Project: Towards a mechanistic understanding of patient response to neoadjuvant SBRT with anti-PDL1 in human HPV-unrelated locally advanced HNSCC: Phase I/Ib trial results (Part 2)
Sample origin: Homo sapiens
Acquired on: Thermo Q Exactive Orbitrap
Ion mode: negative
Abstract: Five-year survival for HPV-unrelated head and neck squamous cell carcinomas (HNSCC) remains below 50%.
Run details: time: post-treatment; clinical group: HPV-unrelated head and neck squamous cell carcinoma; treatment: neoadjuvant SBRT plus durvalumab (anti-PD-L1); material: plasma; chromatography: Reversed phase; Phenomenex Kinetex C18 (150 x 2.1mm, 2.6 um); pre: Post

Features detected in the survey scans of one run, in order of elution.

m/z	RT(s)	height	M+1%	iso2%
168.056	185	3.1e4	-	-
114.008	186	1.5e5	-	-
351.221	186	1.4e5	-	-
113.034	186	5.1e4	-	-
193.039	186	4.9e4	-	-
278.116	186	4.8e4	-	-
124.027	186	4.6e4	-	-
91.005	186	4.4e4	-	-
277.096	186	4.0e4	-	-
143.043	186	4.0e4	-	-
180.018	186	3.8e4	-	-
199.081	186	3.7e4	-	-
173.070	186	3.7e4	-	-
254.043	186	3.6e4	-	-
81.008	186	3.5e4	-	-
289.096	186	3.5e4	-	-
150.041	186	3.0e4	-	-
232.037	186	4.4e4	-	-
162.053	186	3.6e4	-	-
239.032	186	3.5e4	-	-
253.048	186	3.3e4	-	-
226.061	186	3.2e4	-	-
256.059	186	3.0e4	-	-
279.075	186	2.9e4	-	-
170.071	186	2.8e4	-	-
151.014	186	3.4e4	-	-
214.109	186	3.0e4	-	-
83.000	186	2.6e4	-	-
139.014	187	3.8e4	-	-
94.028	187	3.2e4	-	-
519.390	187	1.2e5	-	-
136.890	187	1.1e5	-	-
611.544	188	1.6e5	42	-
377.236	188	1.2e5	-	-
317.225	188	1.1e5	-	-
114.008	188	1.7e5	-	-
194.021	188	3.5e4	-	-
173.029	188	3.2e4	-	-
221.046	188	2.8e4	-	-
127.015	189	4.8e4	-	-
92.032	189	3.4e4	-	-
142.003	189	3.2e4	-	-
134.011	189	3.1e4	-	-
154.027	189	2.0e5	-	-
117.032	189	2.9e4	-	-
116.011	189	3.8e4	-	-
247.048	190	3.9e4	-	-
268.059	190	3.9e4	-	-
166.025	190	3.5e4	-	-
212.076	190	3.2e4	-	-
199.081	190	2.6e4	-	-
194.010	190	3.0e4	-	-
141.029	191	4.3e4	-	-
307.264	192	1.2e5	-	-
201.077	192	5.5e4	-	-
239.032	192	3.0e4	-	-
182.023	192	2.7e4	-	-
79.016	193	1.7e5	-	-
173.033	193	1.6e5	-	-
93.027	193	1.3e5	-	-
176.020	193	1.2e5	-	-
105.019	193	1.1e5	-	-
94.011	193	8.7e4	-	-
117.008	193	8.3e4	-	-
148.001	193	8.0e4	-	-
165.004	193	8.0e4	-	-
119.043	193	7.6e4	-	-
92.013	193	6.4e4	-	-
133.022	193	6.2e4	-	-
217.047	193	5.9e4	-	-
189.028	193	5.8e4	-	-
157.027	193	5.8e4	-	-
104.000	193	5.4e4	-	-
181.015	193	5.3e4	-	-
186.005	193	5.2e4	-	-
182.034	193	4.7e4	-	-
268.059	193	4.6e4	-	-
168.056	193	4.5e4	-	-
172.014	193	4.5e4	-	-
226.061	193	4.3e4	-	-
180.018	193	4.3e4	-	-
91.005	193	4.2e4	-	-
194.021	193	4.1e4	-	-
247.048	193	4.1e4	-	-
278.079	193	4.0e4	-	-
149.082	193	3.9e4	-	-
276.100	193	3.9e4	-	-
262.048	193	3.9e4	-	-
186.053	193	3.8e4	-	-
214.060	193	3.7e4	-	-
254.043	193	3.7e4	-	-
88.005	193	3.6e4	-	-
215.057	193	3.6e4	-	-
137.993	193	3.5e4	-	-
94.028	193	3.8e4	-	-
96.031	193	3.8e4	-	-
224.045	193	3.1e4	-	-
198.065	193	3.8e4	-	-
214.048	193	2.9e4	-	-
263.080	194	5.7e4	-	-
